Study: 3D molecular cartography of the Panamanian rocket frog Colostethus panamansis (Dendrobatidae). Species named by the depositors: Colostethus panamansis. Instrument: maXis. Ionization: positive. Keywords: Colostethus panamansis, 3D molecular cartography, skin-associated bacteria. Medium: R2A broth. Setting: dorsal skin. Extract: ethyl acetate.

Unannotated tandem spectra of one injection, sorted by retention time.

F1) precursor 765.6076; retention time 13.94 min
765.605 100
101.080 10
103.140 5
763.592 5
762.675 4
763.468 4
251.052 3
397.263 3
749.566 3
762.576 3

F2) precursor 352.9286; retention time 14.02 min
158.976 100
226.974 75
351.272 67
351.203 61
307.243 59
229.068 56
307.210 56
279.181 48
154.989 47
241.026 46

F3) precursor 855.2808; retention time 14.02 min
855.278 100
357.100 15
371.129 13
299.086 11
356.104 11
359.058 9
852.656 9
355.098 9
301.082 8
158.978 7

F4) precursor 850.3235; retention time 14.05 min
355.103 100
359.061 54
299.090 44
356.105 37
371.134 29
429.137 28
223.082 27
285.033 24
372.134 23
167.070 17

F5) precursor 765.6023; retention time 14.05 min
765.611 100
763.569 12
226.967 7
298.049 7
362.959 6
571.513 6
434.115 6
217.124 6
763.615 6
498.807 5

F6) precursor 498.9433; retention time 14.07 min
226.973 100
158.978 58
497.425 12
162.061 10
248.006 9
227.974 8
163.014 7
306.168 6
251.049 6
164.139 6

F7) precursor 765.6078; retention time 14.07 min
765.611 100
226.969 24
216.942 11
763.602 10
763.076 5
132.997 5
296.972 5
249.133 5
365.992 5
227.981 4

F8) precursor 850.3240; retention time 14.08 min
355.100 100
299.089 44
223.081 43
371.131 42
359.056 34
357.097 21
297.109 19
429.133 18
356.111 18
285.036 16

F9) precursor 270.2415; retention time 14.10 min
225.179 100
168.118 51
226.176 28
270.241 16
224.152 15
169.102 13
169.122 13
227.162 9
126.103 8
150.099 8

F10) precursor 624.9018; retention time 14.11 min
622.083 100
226.970 25
216.943 14
623.086 12
540.056 12
158.977 8
218.937 7
352.929 6
476.030 4
478.032 4

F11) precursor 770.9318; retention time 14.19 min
226.974 100
362.960 20
158.979 16
430.958 16
294.969 6
363.975 3
227.975 3
498.948 3
566.945 2
431.952 2

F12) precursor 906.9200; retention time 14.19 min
226.973 100
362.961 59
430.954 44
498.950 21
294.962 13
566.936 10
431.954 7
634.933 7
158.977 5
702.933 5

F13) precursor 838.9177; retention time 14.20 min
226.972 100
362.959 39
430.954 28
158.979 10
294.964 7
498.944 7
566.938 5
227.975 4
634.936 3
363.958 2

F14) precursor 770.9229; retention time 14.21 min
226.972 100
362.960 26
430.953 23
158.978 20
294.970 6
227.975 2
363.964 2
498.948 2
432.957 2
566.941 2

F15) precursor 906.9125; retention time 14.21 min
430.953 100
226.971 79
362.958 64
498.944 49
566.942 41
634.930 25
702.929 16
770.921 12
158.977 8
294.965 8

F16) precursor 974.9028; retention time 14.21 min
226.971 100
430.952 73
362.958 58
566.936 23
498.944 22
294.965 17
634.933 16
158.977 12
702.934 6
432.956 5

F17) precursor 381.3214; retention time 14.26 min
381.322 100
336.259 75
291.199 62
234.134 30
112.085 18
126.102 17
180.118 14
292.201 13
279.197 12
337.262 12

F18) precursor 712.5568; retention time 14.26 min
164.022 100
571.520 97
549.539 79
712.553 56
575.555 53
120.976 49
669.507 47
572.525 33
550.537 25
670.508 17

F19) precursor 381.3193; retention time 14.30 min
381.319 100
336.256 83
291.195 62
234.129 26
337.263 24
126.102 24
279.195 22
178.100 16
225.178 15
292.201 14

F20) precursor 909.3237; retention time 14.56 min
243.047 100
405.113 26
98.992 12
244.048 11
195.022 10
127.048 7
436.932 4
631.421 4
844.086 4
406.127 3

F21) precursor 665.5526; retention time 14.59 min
523.516 100
524.522 37
622.078 14
211.223 8
525.516 8
95.095 8
239.257 7
254.271 5
313.308 3
623.089 3

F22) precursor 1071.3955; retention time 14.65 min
243.047 100
405.115 25
567.189 17
225.035 9
423.137 7
244.054 7
568.193 6
773.171 5
889.316 5
1067.228 5

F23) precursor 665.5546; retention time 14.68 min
523.516 100
524.521 30
622.085 26
525.529 18
285.262 15
254.272 13
211.225 9
239.258 8
282.296 6
526.525 6

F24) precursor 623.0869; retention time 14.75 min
623.087 100
540.054 81
478.032 32
558.064 24
394.005 21
476.035 16
456.030 15
414.012 14
416.008 10
541.059 9

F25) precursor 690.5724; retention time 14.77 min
549.535 100
550.540 35
280.290 11
551.533 11
109.114 9
237.242 8
239.259 8
95.095 7
123.127 6
436.754 6

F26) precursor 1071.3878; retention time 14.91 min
243.050 100
405.117 31
567.194 17
622.081 10
325.148 8
568.195 8
98.980 6
729.242 5
474.839 5
244.051 5

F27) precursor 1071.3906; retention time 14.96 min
243.049 100
405.116 48
567.180 20
225.031 8
261.059 7
568.185 7
244.049 7
406.119 6
622.096 6
136.083 5

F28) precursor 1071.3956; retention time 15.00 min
243.048 100
405.117 37
567.186 17
244.059 10
145.060 9
423.135 8
729.255 7
622.083 7
567.679 5
1023.991 5

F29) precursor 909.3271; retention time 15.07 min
243.046 100
405.115 37
244.052 11
225.037 9
145.062 8
622.086 6
567.201 5
195.019 4
568.168 4
173.074 4

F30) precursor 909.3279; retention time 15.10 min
243.049 100
405.115 25
145.062 10
622.086 9
127.052 8
98.997 7
244.056 6
406.116 5
531.162 4
644.548 4

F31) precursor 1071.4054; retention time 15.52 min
243.048 100
405.115 57
567.189 22
244.054 12
557.992 9
622.089 9
423.121 9
729.264 8
933.177 8
98.994 8

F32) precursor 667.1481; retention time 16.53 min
622.088 100
623.095 19
540.066 11
112.057 8
132.110 7
302.107 7
327.183 6
553.848 6
460.055 6
467.273 6

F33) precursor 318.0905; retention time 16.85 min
220.102 100
202.090 27
178.087 20
203.098 13
177.083 12
221.091 7
175.077 6
185.059 5
149.071 5
191.098 4

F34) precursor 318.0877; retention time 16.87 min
220.104 100
202.092 35
178.089 24
221.105 17
203.097 10
177.090 8
193.091 6
176.073 6
202.057 5
191.094 5

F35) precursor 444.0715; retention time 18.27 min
152.068 100
135.043 14
153.077 11
195.001 8
348.896 6
311.978 6
357.250 6
215.032 5
220.016 5
250.922 5

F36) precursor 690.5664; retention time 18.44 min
549.532 100
550.538 37
622.097 14
111.120 11
239.257 11
573.138 8
599.973 8
237.247 8
286.894 8
631.313 7

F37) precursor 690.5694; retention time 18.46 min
549.539 100
550.542 39
281.116 11
622.086 10
239.255 9
551.551 9
233.969 8
237.247 8
280.298 8
313.308 7

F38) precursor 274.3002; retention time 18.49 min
274.297 100
256.287 18
212.261 11
237.256 7
106.094 7
109.039 7
107.100 7
186.074 6
231.264 6
193.113 5

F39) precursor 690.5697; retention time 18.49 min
549.535 100
550.541 42
237.244 13
239.255 9
314.299 7
549.705 6
109.109 5
311.285 5
280.296 5
484.191 5

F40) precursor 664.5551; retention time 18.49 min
523.524 100
622.083 75
524.531 45
525.527 33
623.092 19
211.217 15
239.257 12
282.301 11
95.095 9
663.015 9

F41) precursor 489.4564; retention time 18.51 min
444.392 100
445.391 27
446.389 19
426.369 17
234.089 10
164.928 10
142.953 9
272.010 9
312.194 9
97.077 9

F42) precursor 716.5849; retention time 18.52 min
575.554 100
265.275 21
576.572 14
577.552 13
308.323 10
229.144 9
123.129 8
575.629 8
680.366 7
485.180 7

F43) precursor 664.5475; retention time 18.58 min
523.519 100
524.529 27
622.091 26
254.277 12
211.227 7
285.268 6
239.264 6
282.301 6
255.273 5
627.360 4

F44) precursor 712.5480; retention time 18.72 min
575.554 100
164.023 33
669.515 28
712.548 16
549.551 15
571.512 15
120.975 15
572.518 12
550.543 11
182.035 8

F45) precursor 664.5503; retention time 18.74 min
523.519 100
524.520 30
211.227 10
525.521 8
254.270 4
313.300 4
285.264 4
622.087 4
239.257 4
109.109 3

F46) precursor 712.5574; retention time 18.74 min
575.555 100
571.518 26
549.536 25
669.497 18
120.979 17
550.548 15
572.527 14
164.025 13
712.555 12
576.556 11

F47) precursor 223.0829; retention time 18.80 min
191.011 100
107.060 88
207.052 74
119.057 70
167.075 70
141.081 59
137.980 57
176.116 53
207.160 52
155.984 49

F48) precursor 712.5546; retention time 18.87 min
575.554 100
164.023 32
571.520 27
120.975 23
549.535 23
712.546 21
669.502 21
572.529 13
550.538 11
219.234 9

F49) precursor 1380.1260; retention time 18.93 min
549.534 100
690.572 42
550.539 31
686.547 16
691.566 15
575.559 7
523.514 7
713.563 7
687.529 6
712.554 6

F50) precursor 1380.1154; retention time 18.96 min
549.541 100
690.574 45
550.539 25
691.573 19
712.548 11
713.568 10
575.551 9
551.542 8
692.572 8
686.527 7

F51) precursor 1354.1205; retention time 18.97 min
549.538 100
523.518 80
550.542 49
664.549 42
524.519 38
690.588 34
691.578 23
686.536 14
551.545 12
692.581 12

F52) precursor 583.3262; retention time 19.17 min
583.323 100
319.330 12
128.118 7
354.306 5
282.293 5
264.145 5
139.027 5
476.045 5
327.169 5
194.177 4

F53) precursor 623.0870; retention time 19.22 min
623.088 100
540.053 82
478.032 33
558.065 30
394.006 22
476.033 21
456.030 16
414.013 13
541.057 10
331.985 10

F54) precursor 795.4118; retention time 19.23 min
795.415 100
241.132 5
734.542 5
706.413 4
705.402 4
478.263 4
407.387 3
734.593 3
176.169 3
159.050 3

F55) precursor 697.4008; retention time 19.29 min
697.405 100
553.558 12
552.548 10
551.546 8
287.181 6
468.316 6
480.102 6
470.918 5
131.074 5
132.992 5

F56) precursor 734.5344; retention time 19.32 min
734.538 100
575.557 38
120.979 31
597.539 28
695.528 23
591.584 21
590.566 19
167.995 17
549.546 16
299.229 15

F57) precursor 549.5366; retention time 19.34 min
281.968 100
546.531 76
164.063 72
296.972 52
177.147 47
282.967 47
193.016 46
392.094 44
214.144 44
323.941 41

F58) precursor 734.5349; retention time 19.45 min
734.534 100
575.557 30
164.023 25
597.538 24
413.240 18
695.516 17
299.215 16
301.238 15
186.003 13
590.578 10

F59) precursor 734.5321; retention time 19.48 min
734.535 100
597.536 20
575.546 14
413.244 13
589.574 11
120.975 10
415.270 9
167.999 8
478.279 7
592.574 7

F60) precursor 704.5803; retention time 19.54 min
563.556 100
564.552 48
565.564 14
561.544 12
313.301 10
109.112 10
239.253 10
233.246 9
95.096 9
285.039 8

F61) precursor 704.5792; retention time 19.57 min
563.554 100
564.559 60
287.180 10
233.244 8
239.249 7
115.083 7
561.550 6
562.531 6
565.557 6
280.281 6

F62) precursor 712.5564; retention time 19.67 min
575.553 100
571.523 57
164.023 57
549.537 52
120.977 37
712.555 29
669.511 27
572.523 26
550.541 19
670.503 13

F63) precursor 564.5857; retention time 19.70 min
282.306 100
310.337 59
311.337 22
283.308 20
309.354 14
319.325 14
281.318 14
229.070 13
299.326 12
135.127 11

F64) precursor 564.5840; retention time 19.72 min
310.341 100
282.307 57
311.340 22
319.324 21
283.307 21
299.333 19
282.266 12
109.109 11
183.115 11
301.317 9

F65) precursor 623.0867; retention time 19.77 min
623.091 100
540.057 77
478.034 27
558.068 27
394.009 25
476.039 23
456.030 16
414.014 14
331.984 12
416.013 12

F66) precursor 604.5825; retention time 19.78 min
604.580 100
376.349 34
377.358 16
279.148 11
601.602 11
132.996 9
545.354 8
602.511 8
601.556 8
237.123 7

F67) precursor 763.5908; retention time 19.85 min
763.592 100
760.548 32
761.561 19
167.998 9
708.515 8
235.112 7
195.109 7
117.102 7
197.142 6
197.097 6

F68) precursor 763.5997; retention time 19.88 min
763.600 100
760.546 20
761.564 19
708.511 11
441.298 9
237.146 8
429.140 8
167.997 7
709.511 7
174.040 6

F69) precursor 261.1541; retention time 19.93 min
261.152 100
244.184 10
174.123 8
201.103 7
131.076 7
157.081 6
161.115 6
200.102 6
252.141 6
157.011 6

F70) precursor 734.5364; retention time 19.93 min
734.539 100
413.245 18
167.993 16
597.552 12
478.270 11
301.233 9
186.008 7
435.220 7
415.258 5
549.542 5

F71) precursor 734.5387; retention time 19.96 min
734.533 100
413.247 20
186.008 13
575.554 11
301.237 11
167.995 11
478.286 10
597.525 10
691.489 9
415.260 9

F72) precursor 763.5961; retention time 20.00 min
763.596 100
761.566 31
760.545 23
197.096 21
708.515 15
478.268 9
761.642 8
244.081 8
506.302 7
172.049 7

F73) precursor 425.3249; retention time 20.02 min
425.325 100
423.160 11
112.080 9
423.267 8
159.065 8
379.246 7
323.197 7
128.122 6
101.075 6
422.257 6

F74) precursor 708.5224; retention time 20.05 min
708.518 100
549.537 95
571.523 83
669.502 79
164.022 69
120.976 50
387.225 28
355.103 17
480.293 16
706.547 15

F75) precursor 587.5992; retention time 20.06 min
587.596 100
250.201 21
267.145 14
98.926 10
161.036 9
177.115 9
585.421 9
365.142 8
379.208 8
107.090 8

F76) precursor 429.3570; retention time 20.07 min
429.357 100
427.347 16
298.195 8
427.286 6
226.962 6
221.178 3
191.095 3
369.309 3
127.074 3
368.273 3

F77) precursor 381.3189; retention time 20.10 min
336.259 100
381.317 91
291.195 49
234.131 28
236.148 22
279.194 19
166.100 15
112.089 14
208.074 11
322.233 11

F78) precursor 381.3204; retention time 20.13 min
381.320 100
336.256 73
291.200 53
234.136 26
279.194 23
236.152 16
175.058 16
176.081 14
263.156 14
235.166 13

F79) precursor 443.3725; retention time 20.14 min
443.378 100
251.050 14
441.354 13
441.306 11
382.283 8
131.023 7
210.172 7
135.015 7
175.047 7
214.046 7

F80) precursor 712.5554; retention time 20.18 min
164.022 100
549.536 79
571.520 76
669.506 54
120.975 52
712.551 46
550.540 41
572.519 31
575.554 27
413.245 19

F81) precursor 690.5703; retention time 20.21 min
549.539 100
226.972 32
550.541 29
216.943 17
239.255 12
551.548 9
237.242 7
135.129 7
95.093 5
280.289 5

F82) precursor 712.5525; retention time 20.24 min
164.023 100
549.539 77
571.527 77
712.550 43
120.979 40
669.522 34
550.539 30
572.528 25
575.554 21
226.969 19

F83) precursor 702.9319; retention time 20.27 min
226.972 100
158.978 14
362.958 12
294.965 6
430.952 5
227.974 3
498.966 2
699.342 2
561.533 1
445.299 1

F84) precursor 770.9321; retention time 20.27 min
226.974 100
362.959 18
158.978 12
294.967 9
430.959 7
430.939 7
295.017 2
498.933 2
227.976 2
363.947 2

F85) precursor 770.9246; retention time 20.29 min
226.973 100
362.963 18
430.952 12
158.979 11
294.966 5
498.950 3
227.977 3
431.960 3
566.942 3
251.051 2

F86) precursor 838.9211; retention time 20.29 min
226.971 100
362.958 43
430.957 39
294.968 16
158.978 15
498.942 9
363.970 7
566.954 4
216.946 3
227.974 3

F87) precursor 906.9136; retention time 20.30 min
226.972 100
430.951 54
362.959 41
498.944 13
294.970 8
566.937 8
158.979 6
431.955 3
634.927 3
363.965 3

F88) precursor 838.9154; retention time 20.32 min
226.972 100
362.961 41
430.953 34
294.966 14
498.948 7
158.977 7
566.943 4
227.977 3
363.964 3
431.971 2

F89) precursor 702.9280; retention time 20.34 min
226.972 100
158.977 18
362.959 13
430.951 7
294.965 4
227.974 3
159.980 2
363.955 1
298.055 1
563.555 1

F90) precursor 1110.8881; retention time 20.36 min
430.955 100
226.972 88
362.959 66
566.936 49
498.941 41
702.924 35
634.932 33
158.979 20
770.934 17
499.950 13

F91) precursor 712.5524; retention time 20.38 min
164.024 100
571.522 90
549.534 67
669.504 49
712.556 48
550.538 28
120.977 28
572.522 26
575.556 23
226.972 21

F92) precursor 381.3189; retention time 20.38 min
381.319 100
336.261 94
291.197 54
234.131 38
279.195 25
225.189 13
263.167 12
206.133 11
180.115 10
337.264 10

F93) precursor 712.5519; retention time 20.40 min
571.523 100
164.023 100
549.536 80
712.549 63
550.540 52
669.502 46
120.976 44
575.556 38
572.531 33
670.504 18

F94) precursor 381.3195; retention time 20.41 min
381.319 100
291.198 59
336.258 44
234.134 30
112.087 13
337.256 11
126.102 11
279.200 10
263.158 8
293.205 7

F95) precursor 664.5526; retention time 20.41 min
523.519 100
524.525 25
211.221 15
226.972 14
239.259 10
622.089 9
525.524 9
254.273 7
216.943 4
109.107 4

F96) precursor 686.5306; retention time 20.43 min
549.535 100
523.517 17
164.022 14
545.502 14
120.977 12
686.531 8
239.255 6
237.243 6
524.514 5
643.489 5

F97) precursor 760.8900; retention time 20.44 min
226.975 100
216.944 45
352.923 14
420.930 13
158.984 13
336.962 11
200.973 11
186.004 10
430.950 9
327.249 8

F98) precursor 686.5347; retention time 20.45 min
549.536 100
523.517 13
545.502 11
164.022 10
524.520 8
686.531 6
280.289 6
237.239 6
239.260 6
643.484 5

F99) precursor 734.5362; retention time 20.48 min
734.542 100
167.996 14
478.279 14
413.248 12
597.533 9
575.560 8
164.023 8
415.260 7
186.009 7
301.246 6

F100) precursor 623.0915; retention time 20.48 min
623.086 100
540.056 75
478.029 19
558.071 19
394.010 18
456.022 15
476.031 15
226.975 12
416.012 11
414.027 10
